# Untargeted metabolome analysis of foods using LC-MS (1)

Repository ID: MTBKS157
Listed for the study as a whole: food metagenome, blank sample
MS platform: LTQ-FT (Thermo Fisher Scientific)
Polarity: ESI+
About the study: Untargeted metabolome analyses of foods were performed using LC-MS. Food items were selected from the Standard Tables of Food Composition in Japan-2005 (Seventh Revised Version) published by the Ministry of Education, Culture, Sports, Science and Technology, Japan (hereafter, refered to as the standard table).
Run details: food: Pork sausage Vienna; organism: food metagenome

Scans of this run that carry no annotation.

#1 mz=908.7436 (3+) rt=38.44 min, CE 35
peak	m/e	Abundance
1	1956.028	100
2	1296.917	88
3	743.990	86
4	744.695	86
5	1240.972	83
6	844.962	73
7	809.476	66
8	845.668	65
9	1297.761	62
10	1107.431	54
11	1238.449	48
12	810.205	48
13	1240.127	42
14	1036.388	34

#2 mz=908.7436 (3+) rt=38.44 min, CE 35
peak	m/e	Abundance
1	744.175	100
2	1297.416	82
3	809.754	72
4	1240.753	64
5	844.931	36
6	1239.529	35
7	845.556	33
8	810.654	32
9	1985.844	31
10	937.860	28
11	1241.659	27
12	859.926	25
13	1238.518	24
14	873.997	24

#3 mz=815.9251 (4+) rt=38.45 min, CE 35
peak	m/e	Abundance
1	959.174	100
2	778.919	68
3	1922.450	36
4	1976.438	30
5	1020.574	28
6	761.172	22
7	783.591	21
8	921.130	20
9	795.034	13
10	1983.416	11
11	959.958	11
12	743.781	11
13	925.467	11
14	1948.889	10

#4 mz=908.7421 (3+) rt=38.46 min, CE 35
peak	m/e	Abundance
1	845.064	100
2	1296.950	99
3	743.933	81
4	809.434	80
5	810.135	57
6	1239.927	49
7	1107.452	42
8	1240.699	37
9	1238.447	36
10	1036.351	33
11	744.650	32
12	864.956	27
13	937.807	22
14	1108.373	22

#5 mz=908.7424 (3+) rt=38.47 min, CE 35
peak	m/e	Abundance
1	744.282	100
2	809.706	85
3	845.204	69
4	1297.318	46
5	1238.487	36
6	1296.646	35
7	1240.914	35
8	1107.477	32
9	873.747	31
10	1239.952	28
11	827.498	27
12	865.219	26
13	1935.353	22
14	1956.126	22

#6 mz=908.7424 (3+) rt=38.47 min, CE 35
peak	m/e	Abundance
1	845.056	100
2	744.051	82
3	809.452	65
4	1296.611	61
5	1297.260	41
6	1238.473	37
7	1036.466	37
8	1107.513	33
9	1001.921	32
10	1239.814	29
11	651.920	21
12	687.382	20
13	864.957	20
14	1240.675	19

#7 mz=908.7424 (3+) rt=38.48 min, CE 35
peak	m/e	Abundance
1	744.298	100
2	809.842	76
3	1240.675	61
4	1297.003	59
5	845.248	49
6	1297.861	45
7	1955.402	40
8	687.806	27
9	846.159	26
10	1107.482	25
11	1922.150	22
12	1241.535	20
13	1036.418	20
14	1238.446	16

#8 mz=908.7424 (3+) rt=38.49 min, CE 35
peak	m/e	Abundance
1	1964.889	100
2	1297.695	84
3	1946.173	78
4	809.879	73
5	745.011	64
6	1989.465	60
7	1240.802	55
8	744.339	52
9	846.064	49
10	1890.941	47
11	845.130	42
12	1241.961	34
13	810.840	30
14	687.646	28

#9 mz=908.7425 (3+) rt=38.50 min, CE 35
peak	m/e	Abundance
1	744.162	100
2	809.654	97
3	845.213	92
4	1297.288	66
5	1240.315	55
6	1296.587	41
7	1107.469	39
8	1036.440	37
9	1238.452	35
10	1971.287	33
11	687.552	30
12	937.744	29
13	1059.868	19
14	1002.253	18

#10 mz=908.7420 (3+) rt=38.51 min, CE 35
peak	m/e	Abundance
1	744.095	100
2	809.677	80
3	1296.817	61
4	1957.657	46
5	1980.914	46
6	845.748	44
7	1240.409	42
8	844.955	35
9	1238.469	33
10	1107.246	31
11	1297.915	29
12	687.592	29
13	1036.557	28
14	652.045	23

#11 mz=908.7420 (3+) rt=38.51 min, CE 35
peak	m/e	Abundance
1	1979.535	100
2	809.599	62
3	743.914	60
4	845.007	48
5	1296.885	41
6	1107.398	41
7	1240.432	39
8	1238.467	38
9	1036.384	31
10	1937.839	30
11	1910.736	28
12	864.930	27
13	651.895	24
14	744.526	19

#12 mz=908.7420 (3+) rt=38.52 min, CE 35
peak	m/e	Abundance
1	1938.356	100
2	744.235	57
3	809.793	48
4	845.293	39
5	1297.017	39
6	1297.857	31
7	1240.536	28
8	1107.451	22
9	687.722	21
10	810.639	21
11	1241.321	19
12	938.020	19
13	1238.409	18
14	1998.298	15

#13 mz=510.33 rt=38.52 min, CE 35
peak	m/e	Abundance
1	395.235	100
2	312.240	84
3	197.080	31
4	367.270	8
5	443.246	5
6	169.167	4
7	296.008	3
8	492.344	3
9	429.415	1
10	457.770	1
11	390.013	1
12	399.136	1

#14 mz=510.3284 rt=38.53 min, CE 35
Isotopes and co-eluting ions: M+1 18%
peak	m/e	Abundance
1	395.269	100
2	312.169	95
3	197.013	29
4	367.268	9
5	492.085	4
6	443.685	3
7	500.653	3
8	169.133	3
9	501.991	2
10	296.161	2
11	487.061	2
12	429.313	1
13	495.860	1
14	462.051	1

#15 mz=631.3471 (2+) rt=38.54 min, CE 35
peak	m/e	Abundance
1	692.503	100
2	570.282	32
3	552.369	28
4	905.482	24
5	693.533	18
6	791.556	17
7	553.279	16
8	562.082	14
9	540.921	11
10	924.466	9
11	1075.663	8
12	338.286	8
13	556.291	8
14	538.496	7

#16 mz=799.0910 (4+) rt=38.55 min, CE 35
peak	m/e	Abundance
1	1004.862	100
2	1994.210	53
3	966.612	53
4	774.204	34
5	999.121	25
6	743.970	22
7	1953.547	19
8	845.405	16
9	1868.199	14
10	930.541	14
11	767.745	13
12	943.160	13
13	849.948	13
14	719.123	13

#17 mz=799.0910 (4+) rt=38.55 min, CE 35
peak	m/e	Abundance
1	1968.419	100
2	1005.154	73
3	999.215	44
4	1004.440	42
5	1990.328	42
6	966.726	42
7	1759.542	38
8	1945.488	28
9	1965.148	22
10	1973.990	19
11	928.867	18
12	845.291	18
13	974.708	17
14	1932.655	16

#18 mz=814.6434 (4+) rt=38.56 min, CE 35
peak	m/e	Abundance
1	782.703	100
2	801.684	97
3	795.444	53
4	933.121	45
5	791.095	45
6	778.032	35
7	975.864	31
8	1973.885	29
9	1014.224	28
10	1929.093	25
11	800.981	22
12	779.506	18
13	890.075	18
14	796.719	18

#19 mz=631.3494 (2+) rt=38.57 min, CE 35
peak	m/e	Abundance
1	692.553	100
2	570.305	23
3	552.294	20
4	905.631	20
5	553.403	17
6	693.474	17
7	791.598	9
8	338.286	9
9	540.967	7
10	524.610	7
11	814.022	6
12	749.493	6
13	571.377	6
14	924.639	6

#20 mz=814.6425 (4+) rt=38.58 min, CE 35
peak	m/e	Abundance
1	782.851	100
2	795.522	60
3	933.477	60
4	801.580	57
5	1956.851	41
6	778.251	38
7	1940.274	37
8	790.950	32
9	975.911	23
10	1014.339	23
11	1862.270	21
12	1884.563	19
13	890.245	17
14	927.786	15

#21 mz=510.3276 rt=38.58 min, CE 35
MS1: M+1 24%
peak	m/e	Abundance
1	395.235	100
2	312.198	78
3	197.056	24
4	367.218	8
5	169.070	4
6	296.204	4
7	443.371	3
8	492.153	2
9	437.167	1
10	500.877	1
11	501.530	1

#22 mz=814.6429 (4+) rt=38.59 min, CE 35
peak	m/e	Abundance
1	1988.827	100
2	782.719	56
3	801.570	39
4	795.535	36
5	933.126	29
6	1991.757	29
7	1960.422	23
8	790.706	16
9	975.794	16
10	1014.205	14
11	890.127	12
12	1968.674	11
13	1993.902	10
14	778.030	10

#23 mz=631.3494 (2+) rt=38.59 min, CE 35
peak	m/e	Abundance
1	692.462	100
2	552.333	27
3	570.325	26
4	693.549	25
5	905.663	22
6	553.290	15
7	813.972	13
8	906.623	13
9	870.745	10
10	622.683	9
11	791.693	9
12	597.287	8
13	1075.618	8
14	338.212	7

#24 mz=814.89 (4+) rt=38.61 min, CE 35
peak	m/e	Abundance
1	801.547	100
2	782.630	71
3	1969.905	57
4	795.523	55
5	791.053	54
6	933.073	44
7	890.082	32
8	975.776	29
9	760.987	25
10	778.375	24
11	797.061	20
12	779.866	19
13	794.495	17
14	1014.287	16

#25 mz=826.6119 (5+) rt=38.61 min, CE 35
peak	m/e	Abundance
1	1996.039	100
2	1972.870	51
3	1980.005	26
4	1981.902	24
5	918.515	20
6	807.475	19
7	886.156	13
8	853.334	12
9	770.709	11
10	800.826	10
11	950.704	9
12	769.440	7
13	979.503	6
14	756.390	6

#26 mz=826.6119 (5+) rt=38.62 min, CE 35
peak	m/e	Abundance
1	1987.668	100
2	918.431	74
3	807.468	66
4	801.059	62
5	886.055	57
6	853.451	52
7	950.344	51
8	1986.241	43
9	769.287	40
10	770.540	39
11	1879.541	38
12	946.243	33
13	688.489	32
14	1905.643	25

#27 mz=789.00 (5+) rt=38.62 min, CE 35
peak	m/e	Abundance
1	1912.948	100
2	1968.530	50
3	919.228	39
4	763.335	35
5	1994.337	30
6	770.168	24
7	759.819	21
8	903.483	16
9	773.764	16
10	914.780	14
11	1979.585	13
12	928.125	10
13	871.377	9
14	953.821	8

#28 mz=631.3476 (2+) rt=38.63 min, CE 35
peak	m/e	Abundance
1	692.453	100
2	570.369	31
3	552.403	29
4	693.630	26
5	905.582	21
6	791.585	19
7	553.382	14
8	924.677	12
9	338.299	9
10	813.971	8
11	437.172	8
12	540.881	8
13	906.668	8
14	862.350	7

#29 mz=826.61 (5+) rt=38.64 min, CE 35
peak	m/e	Abundance
1	886.169	100
2	807.493	84
3	1897.714	69
4	853.334	66
5	1975.153	66
6	950.549	61
7	800.938	56
8	918.195	49
9	1956.342	46
10	769.204	35
11	770.467	34
12	1997.105	29
13	688.574	27
14	979.252	26

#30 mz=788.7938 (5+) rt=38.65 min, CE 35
peak	m/e	Abundance
1	919.519	100
2	763.256	92
3	871.511	70
4	1979.954	64
5	839.160	57
6	903.466	51
7	953.805	44
8	773.747	41
9	759.983	33
10	1682.847	30
11	927.850	30
12	778.339	28
13	763.920	27
14	770.312	26

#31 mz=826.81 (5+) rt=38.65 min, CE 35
peak	m/e	Abundance
1	886.197	100
2	1965.997	91
3	800.995	87
4	1979.656	86
5	807.781	64
6	918.921	61
7	770.911	54
8	853.451	48
9	816.001	44
10	807.086	42
11	1996.185	35
12	1998.987	34
13	950.492	33
14	769.373	29

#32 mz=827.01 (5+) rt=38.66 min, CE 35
peak	m/e	Abundance
1	807.438	100
2	886.272	93
3	1978.966	89
4	1967.561	83
5	918.396	80
6	801.003	54
7	1916.406	49
8	770.366	48
9	816.224	43
10	946.072	30
11	1779.661	20
12	979.298	19
13	1922.150	18
14	1918.327	18

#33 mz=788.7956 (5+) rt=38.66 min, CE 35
peak	m/e	Abundance
1	763.215	100
2	919.407	76
3	871.289	75
4	1969.357	68
5	760.233	67
6	1897.370	64
7	839.004	63
8	1943.416	62
9	1872.609	60
10	773.633	54
11	954.076	51
12	723.420	42
13	778.366	31
14	931.964	29

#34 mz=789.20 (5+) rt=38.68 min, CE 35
peak	m/e	Abundance
1	763.302	100
2	919.468	68
3	871.451	63
4	760.240	61
5	839.162	58
6	903.432	40
7	928.429	36
8	773.517	34
9	778.337	33
10	1897.818	29
11	770.163	28
12	806.348	20
13	723.282	18
14	932.044	18

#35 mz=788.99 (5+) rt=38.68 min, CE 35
peak	m/e	Abundance
1	763.287	100
2	871.311	80
3	919.376	72
4	839.119	70
5	769.964	69
6	903.534	62
7	1974.501	49
8	1999.169	48
9	953.904	44
10	806.401	33
11	773.522	32
12	928.284	31
13	932.232	30
14	760.087	29

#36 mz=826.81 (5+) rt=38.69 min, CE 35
peak	m/e	Abundance
1	918.410	100
2	886.230	93
3	807.316	87
4	1954.251	82
5	801.062	78
6	770.524	77
7	853.349	68
8	1976.946	61
9	807.921	44
10	950.455	40
11	1924.595	38
12	688.534	35
13	1980.791	33
14	769.146	30

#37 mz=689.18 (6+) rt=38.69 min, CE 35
peak	m/e	Abundance
1	770.562	100
2	676.191	96
3	667.594	77
4	1997.081	65
5	1999.759	65
6	756.379	65
7	807.438	55
8	760.610	38
9	668.611	37
10	673.086	35
11	800.861	34
12	709.062	34
13	645.980	33
14	1897.563	29

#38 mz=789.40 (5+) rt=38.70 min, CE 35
peak	m/e	Abundance
1	763.475	100
2	919.448	76
3	871.488	73
4	839.157	62
5	760.261	58
6	1921.416	52
7	903.528	49
8	773.653	45
9	778.393	42
10	723.642	32
11	928.277	31
12	770.135	29
13	806.322	27
14	923.966	26

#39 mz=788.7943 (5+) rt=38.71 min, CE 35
peak	m/e	Abundance
1	763.352	100
2	919.522	73
3	903.522	67
4	871.298	63
5	839.158	62
6	760.094	41
7	928.513	40
8	1999.219	40
9	770.190	36
10	773.604	31
11	953.913	27
12	778.521	24
13	1922.379	22
14	723.479	21

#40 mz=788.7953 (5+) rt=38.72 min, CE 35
peak	m/e	Abundance
1	763.407	100
2	919.551	90
3	871.514	53
4	778.492	52
5	903.510	48
6	839.214	48
7	773.414	40
8	723.524	28
9	760.057	28
10	953.959	27
11	928.344	24
12	932.110	20
13	769.955	17
14	1988.081	17

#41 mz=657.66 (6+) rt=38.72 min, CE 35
peak	m/e	Abundance
1	723.485	100
2	760.264	49
3	735.598	46
4	636.169	36
5	608.378	30
6	763.135	23
7	868.151	23
8	722.778	21
9	709.180	19
10	828.109	19
11	644.617	16
12	886.933	15
13	1968.486	14
14	677.019	12

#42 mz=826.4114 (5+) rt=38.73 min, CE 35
peak	m/e	Abundance
1	886.280	100
2	918.362	91
3	807.308	88
4	801.005	88
5	918.962	56
6	1979.195	51
7	771.006	44
8	853.393	42
9	979.350	41
10	808.188	35
11	816.178	29
12	770.344	25
13	946.391	24
14	950.886	23

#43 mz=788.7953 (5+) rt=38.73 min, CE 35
peak	m/e	Abundance
1	763.481	100
2	919.548	63
3	871.513	55
4	839.107	54
5	1953.758	51
6	778.613	32
7	932.231	28
8	903.514	28
9	770.200	25
10	723.577	25
11	760.495	24
12	954.096	23
13	1962.681	22
14	1993.843	20

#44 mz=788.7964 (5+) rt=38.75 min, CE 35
peak	m/e	Abundance
1	763.481	100
2	871.347	50
3	919.539	47
4	1998.985	45
5	928.709	42
6	839.020	41
7	1975.788	31
8	932.391	31
9	760.334	31
10	903.479	30
11	773.754	28
12	1925.324	28
13	723.681	22
14	1986.301	21

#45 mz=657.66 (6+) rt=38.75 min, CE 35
peak	m/e	Abundance
1	723.419	100
2	760.154	69
3	636.120	50
4	735.624	48
5	1962.778	34
6	644.700	23
7	608.550	23
8	709.275	18
9	868.254	17
10	677.090	16
11	763.038	14
12	1970.660	14
13	827.964	13
14	1983.516	12

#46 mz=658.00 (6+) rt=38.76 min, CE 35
peak	m/e	Abundance
1	723.369	100
2	760.281	47
3	735.702	39
4	636.413	36
5	608.516	33
6	709.230	21
7	763.143	19
8	1998.041	18
9	868.083	16
10	1960.039	15
11	635.785	13
12	755.244	13
13	676.976	13
14	644.832	13

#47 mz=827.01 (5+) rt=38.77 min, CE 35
peak	m/e	Abundance
1	918.460	100
2	801.152	90
3	770.688	84
4	886.284	77
5	853.433	70
6	807.266	67
7	950.499	67
8	807.940	51
9	919.148	47
10	797.672	40
11	815.993	26
12	1000.957	24
13	1882.304	24
14	946.085	22

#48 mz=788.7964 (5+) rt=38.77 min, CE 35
peak	m/e	Abundance
1	763.512	100
2	871.537	90
3	903.395	69
4	773.741	67
5	919.348	58
6	928.420	56
7	1999.648	46
8	839.109	41
9	1918.794	39
10	770.264	31
11	778.977	31
12	760.061	29
13	778.290	29
14	723.315	24

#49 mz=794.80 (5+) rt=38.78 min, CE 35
peak	m/e	Abundance
1	768.899	100
2	846.264	58
3	935.378	52
4	1997.585	49
5	813.239	41
6	878.274	33
7	983.178	30
8	926.417	25
9	910.478	23
10	784.163	21
11	1988.499	20
12	775.843	16
13	1007.037	15
14	878.983	14

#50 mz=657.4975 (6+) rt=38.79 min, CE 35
peak	m/e	Abundance
1	723.273	100
2	760.277	45
3	636.339	42
4	735.696	36
5	608.519	33
6	1934.654	28
7	644.840	26
8	1995.522	25
9	827.904	18
10	709.189	17
11	1993.142	17
12	763.426	16
13	756.329	15
14	788.705	12

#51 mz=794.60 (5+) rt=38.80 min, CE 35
peak	m/e	Abundance
1	1866.305	100
2	1963.516	52
3	926.423	39
4	1941.516	36
5	1997.277	35
6	1999.480	33
7	1949.364	29
8	846.232	28
9	768.927	24
10	1990.839	22
11	730.392	20
12	1893.641	19
13	1918.467	18
14	935.270	17

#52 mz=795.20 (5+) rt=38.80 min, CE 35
peak	m/e	Abundance
1	926.615	100
2	878.523	86
3	935.426	79
4	846.410	60
5	1984.217	59
6	768.958	56
7	910.681	39
8	767.304	39
9	961.169	37
10	784.053	37
11	1961.272	34
12	1050.713	26
13	1991.019	26
14	1006.855	26

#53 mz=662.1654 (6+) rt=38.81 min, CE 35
peak	m/e	Abundance
1	730.522	100
2	640.968	53
3	767.173	52
4	741.303	43
5	1953.572	35
6	716.276	33
7	768.945	27
8	614.114	23
9	649.596	22
10	728.520	20
11	683.988	18
12	636.699	17
13	755.240	16
14	648.328	15

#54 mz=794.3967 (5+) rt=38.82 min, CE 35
peak	m/e	Abundance
1	846.268	100
2	935.486	73
3	768.947	70
4	910.447	65
5	878.373	57
6	813.351	56
7	926.502	50
8	767.350	48
9	1995.023	37
10	939.111	34
11	1912.597	32
12	1939.752	30
13	730.549	28
14	1989.289	27

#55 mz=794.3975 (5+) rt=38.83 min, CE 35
peak	m/e	Abundance
1	878.390	100
2	926.359	98
3	846.169	83
4	768.962	73
5	767.225	69
6	935.441	67
7	910.508	59
8	1997.931	49
9	960.938	36
10	983.179	36
11	730.507	35
12	775.685	35
13	1906.011	34
14	939.094	28

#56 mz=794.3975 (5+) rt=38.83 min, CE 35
peak	m/e	Abundance
1	935.576	100
2	769.003	94
3	878.598	92
4	926.543	91
5	846.220	71
6	767.554	66
7	1986.045	62
8	813.405	43
9	1050.783	42
10	730.532	28
11	910.364	26
12	784.092	26
13	1093.844	25
14	961.163	24

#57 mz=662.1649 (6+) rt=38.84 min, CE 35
peak	m/e	Abundance
1	1996.519	100
2	640.865	93
3	1978.408	77
4	730.581	73
5	1973.318	60
6	741.292	50
7	767.195	44
8	1982.254	43
9	1887.035	41
10	1875.696	29
11	768.915	28
12	614.142	27
13	649.306	27
14	1979.808	26

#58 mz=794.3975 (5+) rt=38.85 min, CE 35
peak	m/e	Abundance
1	846.071	100
2	769.056	97
3	935.409	94
4	1975.856	85
5	926.280	70
6	1956.615	68
7	878.177	66
8	730.605	55
9	911.029	41
10	1982.871	39
11	767.460	39
12	1890.435	38
13	936.462	35
14	910.357	32

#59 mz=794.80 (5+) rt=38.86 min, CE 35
peak	m/e	Abundance
1	768.976	100
2	926.398	87
3	935.400	85
4	846.067	81
5	878.575	78
6	767.422	76
7	910.360	55
8	730.585	49
9	877.943	41
10	983.390	40
11	775.787	33
12	930.894	26
13	961.005	26
14	922.001	23

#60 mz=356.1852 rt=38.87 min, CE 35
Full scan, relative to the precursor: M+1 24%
peak	m/e	Abundance
1	311.142	100
2	280.113	45
3	296.139	39
4	285.206	25
5	279.186	22
6	257.240	16
7	281.090	6
8	283.205	5
9	341.008	4
10	284.093	3
11	324.134	2
12	336.336	2
13	314.676	2
14	313.070	2

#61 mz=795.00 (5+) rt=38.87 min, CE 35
peak	m/e	Abundance
1	769.376	100
2	926.650	65
3	1960.812	54
4	878.467	53
5	906.104	39
6	1987.905	34
7	983.171	33
8	845.990	32
9	1923.873	31
10	910.600	30
11	935.673	30
12	1938.779	26
13	767.283	25
14	883.029	22

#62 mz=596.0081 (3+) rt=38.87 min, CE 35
peak	m/e	Abundance
1	558.660	100
2	788.736	27
3	837.226	23
4	739.217	18
5	816.117	17
6	1136.517	13
7	650.468	11
8	522.349	11
9	795.427	10
10	375.435	9
11	682.427	9
12	924.568	8
13	674.904	8
14	495.335	8

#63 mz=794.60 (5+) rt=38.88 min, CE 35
peak	m/e	Abundance
1	768.921	100
2	1951.587	75
3	926.211	68
4	767.230	66
5	846.040	64
6	878.445	53
7	938.961	47
8	894.428	47
9	910.213	45
10	736.517	43
11	935.308	42
12	813.558	39
13	1957.344	38
14	945.516	37

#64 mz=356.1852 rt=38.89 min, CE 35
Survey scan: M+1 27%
peak	m/e	Abundance
1	311.144	100
2	280.221	42
3	279.145	37
4	285.184	36
5	296.122	30
6	257.141	16
7	283.031	4
8	324.314	4
9	338.298	3
10	284.097	3
11	298.366	3
12	251.250	2
13	281.308	2
14	341.660	2

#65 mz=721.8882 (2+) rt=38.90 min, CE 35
peak	m/e	Abundance
1	967.643	100
2	655.316	96
3	621.839	94
4	664.401	93
5	1327.797	92
6	1240.564	59
7	704.134	32
8	650.437	26
9	612.933	25
10	767.515	24
11	698.998	23
12	361.241	22
13	646.519	20
14	476.141	20

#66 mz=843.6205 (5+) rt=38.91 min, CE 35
peak	m/e	Abundance
1	939.760	100
2	907.608	96
3	1938.840	72
4	1939.773	71
5	791.586	51
6	828.813	44
7	874.464	41
8	817.933	39
9	824.750	38
10	971.992	36
11	792.216	27
12	1022.242	23
13	1957.397	23
14	1000.379	20

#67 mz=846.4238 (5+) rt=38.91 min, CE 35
peak	m/e	Abundance
1	911.215	100
2	832.137	57
3	1003.909	42
4	820.978	40
5	943.095	39
6	824.096	31
7	795.704	29
8	1824.546	26
9	1936.296	23
10	878.040	22
11	943.716	18
12	1995.121	15
13	1931.802	14
14	1880.057	13

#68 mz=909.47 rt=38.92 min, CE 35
peak	m/e	Abundance
1	859.743	100
2	871.517	58
3	889.373	54
4	872.472	41
5	880.519	37
6	730.230	34
7	659.274	31
8	860.552	31
9	883.872	31
10	842.080	27
11	856.095	25
12	873.435	25
13	877.133	24
14	886.605	23

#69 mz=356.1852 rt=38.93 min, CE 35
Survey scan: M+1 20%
peak	m/e	Abundance
1	311.159	100
2	296.179	47
3	285.187	31
4	280.171	31
5	279.158	25
6	257.179	22
7	281.171	4
8	307.850	3
9	251.190	3
10	314.855	2
11	283.247	2
12	324.303	2
13	281.981	2
14	334.148	2

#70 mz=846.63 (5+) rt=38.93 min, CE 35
peak	m/e	Abundance
1	943.236	100
2	910.987	89
3	832.183	85
4	820.911	75
5	878.216	62
6	795.307	61
7	1979.052	55
8	827.693	30
9	975.450	25
10	713.287	25
11	817.694	21
12	1004.081	17
13	835.834	17
14	1025.755	15

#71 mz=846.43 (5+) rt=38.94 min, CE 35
peak	m/e	Abundance
1	943.174	100
2	910.941	64
3	832.098	60
4	1918.141	55
5	1894.335	40
6	878.285	39
7	827.650	32
8	820.804	28
9	975.158	26
10	1004.069	21
11	730.960	20
12	1913.688	20
13	1025.849	18
14	970.718	18

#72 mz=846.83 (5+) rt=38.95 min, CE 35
peak	m/e	Abundance
1	832.205	100
2	878.281	94
3	820.859	94
4	911.411	79
5	943.149	76
6	795.302	64
7	910.766	52
8	943.867	41
9	827.703	38
10	1949.170	38
11	1004.255	33
12	975.539	32
13	970.967	27
14	835.830	25

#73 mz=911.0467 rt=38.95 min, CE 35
peak	m/e	Abundance
1	862.157	100
2	885.778	98
3	890.913	60
4	874.210	55
5	891.823	54
6	875.067	30
7	873.414	28
8	457.126	26
9	818.973	23
10	659.277	21
11	877.164	18
12	730.220	16
13	837.315	16
14	821.165	13

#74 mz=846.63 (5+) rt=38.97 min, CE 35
peak	m/e	Abundance
1	943.351	100
2	911.025	79
3	795.395	76
4	832.034	62
5	820.869	61
6	1971.302	50
7	975.158	40
8	1004.014	37
9	878.465	28
10	713.380	24
11	877.822	23
12	1891.977	20
13	827.814	19
14	970.882	19

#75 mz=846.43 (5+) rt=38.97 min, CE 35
peak	m/e	Abundance
1	910.990	100
2	943.215	91
3	832.074	76
4	1964.366	67
5	821.007	65
6	878.219	61
7	975.271	44
8	795.247	30
9	827.632	26
10	776.880	21
11	780.833	20
12	817.296	19
13	970.840	18
14	1003.940	18

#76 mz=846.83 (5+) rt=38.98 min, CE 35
peak	m/e	Abundance
1	943.359	100
2	878.190	95
3	820.860	83
4	795.391	79
5	975.309	77
6	1986.693	61
7	832.037	57
8	911.524	55
9	910.851	53
10	879.025	29
11	1963.283	27
12	1944.942	27
13	836.062	26
14	713.316	25

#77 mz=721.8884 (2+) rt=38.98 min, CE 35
peak	m/e	Abundance
1	664.419	100
2	967.574	85
3	655.486	69
4	621.901	69
5	1327.776	60
6	1240.690	49
7	767.180	26
8	361.029	21
9	711.098	21
10	806.070	14
11	650.528	14
12	476.171	14
13	613.103	14
14	868.332	14

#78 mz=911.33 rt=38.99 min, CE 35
peak	m/e	Abundance
1	862.241	100
2	874.025	77
3	891.127	43
4	886.200	31
5	730.165	31
6	885.378	29
7	901.325	25
8	876.180	24
9	588.095	23
10	659.120	23
11	875.058	23
12	457.102	18
13	705.969	18
14	891.815	18

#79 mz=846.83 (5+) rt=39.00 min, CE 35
peak	m/e	Abundance
1	1982.885	100
2	910.943	78
3	943.274	75
4	832.374	65
5	878.249	62
6	795.311	28
7	975.219	27
8	820.746	25
9	831.716	20
10	1995.393	19
11	821.390	19
12	1004.334	19
13	836.093	16
14	713.207	15

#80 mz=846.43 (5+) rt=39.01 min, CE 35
peak	m/e	Abundance
1	910.901	100
2	832.000	84
3	943.131	72
4	820.778	65
5	878.270	56
6	795.344	50
7	975.173	32
8	827.654	28
9	713.179	27
10	803.447	25
11	1003.928	23
12	1025.812	21
13	1984.545	18
14	970.767	16

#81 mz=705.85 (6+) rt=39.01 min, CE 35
peak	m/e	Abundance
1	684.289	100
2	795.283	69
3	692.810	55
4	754.855	54
5	832.123	54
6	780.534	41
7	665.890	36
8	1920.691	35
9	689.780	34
10	731.422	30
11	827.487	26
12	821.001	23
13	751.229	20
14	728.753	19

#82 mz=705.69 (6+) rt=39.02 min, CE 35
peak	m/e	Abundance
1	795.261	100
2	692.644	80
3	684.102	69
4	832.219	54
5	781.080	54
6	754.909	41
7	665.855	40
8	780.264	31
9	728.791	30
10	689.489	30
11	731.124	30
12	820.548	26
13	748.769	23
14	1971.210	22

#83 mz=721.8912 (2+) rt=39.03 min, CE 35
peak	m/e	Abundance
1	967.682	100
2	655.440	74
3	621.989	64
4	664.356	56
5	1327.673	45
6	1240.696	37
7	476.224	30
8	704.257	27
9	810.173	19
10	877.470	19
11	1082.636	19
12	788.016	19
13	634.053	17
14	611.974	17

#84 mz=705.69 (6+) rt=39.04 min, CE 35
peak	m/e	Abundance
1	832.058	100
2	795.388	95
3	692.612	67
4	684.216	57
5	780.483	46
6	665.638	26
7	689.711	24
8	754.475	18
9	755.202	17
10	820.904	17
11	827.384	16
12	781.365	15
13	868.257	14
14	751.076	13

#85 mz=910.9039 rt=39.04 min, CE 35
peak	m/e	Abundance
1	873.897	100
2	862.421	92
3	859.162	73
4	885.672	68
5	890.937	67
6	892.384	63
7	883.911	46
8	867.565	45
9	808.583	44
10	684.278	44
11	820.002	42
12	880.385	41
13	872.444	41
14	725.571	34

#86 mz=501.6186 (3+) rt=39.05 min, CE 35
peak	m/e	Abundance
1	473.008	100
2	411.208	56
3	466.847	36
4	481.183	20
5	621.646	19
6	490.300	15
7	489.608	15
8	575.392	12
9	487.018	10
10	495.919	10
11	564.972	9
12	482.200	9
13	819.567	8
14	607.479	7

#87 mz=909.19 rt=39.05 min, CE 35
peak	m/e	Abundance
1	885.100	100
2	725.310	96
3	765.820	82
4	871.759	66
5	822.578	58
6	887.523	52
7	537.479	48
8	875.647	44
9	602.288	41
10	880.500	39
11	864.518	38
12	582.620	34
13	787.674	33
14	660.314	28

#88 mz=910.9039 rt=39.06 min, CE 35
peak	m/e	Abundance
1	861.992	100
2	874.071	59
3	885.831	42
4	891.150	32
5	862.732	27
6	845.922	24
7	588.097	21
8	892.337	18
9	889.978	15
10	875.052	15
11	880.095	13
12	872.344	13
13	855.639	13
14	859.574	12

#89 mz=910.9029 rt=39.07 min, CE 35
peak	m/e	Abundance
1	862.230	100
2	891.211	73
3	873.529	44
4	886.010	34
5	885.063	23
6	830.542	22
7	588.145	21
8	864.235	20
9	869.451	19
10	659.639	19
11	892.118	17
12	897.444	17
13	888.255	16
14	877.785	15

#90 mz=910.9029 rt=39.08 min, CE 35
peak	m/e	Abundance
1	862.301	100
2	873.721	82
3	891.258	80
4	888.235	48
5	659.205	40
6	885.749	40
7	877.262	38
8	456.990	33
9	870.229	29
10	706.084	27
11	845.945	25
12	892.341	23
13	859.547	23
14	868.188	20

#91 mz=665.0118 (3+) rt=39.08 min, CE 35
peak	m/e	Abundance
1	613.379	100
2	632.357	35
3	814.181	25
4	607.344	21
5	1926.046	17
6	630.407	14
7	919.345	14
8	626.503	11
9	1995.422	11
10	947.866	10
11	729.008	9
12	749.651	8
13	578.211	8
14	811.748	7
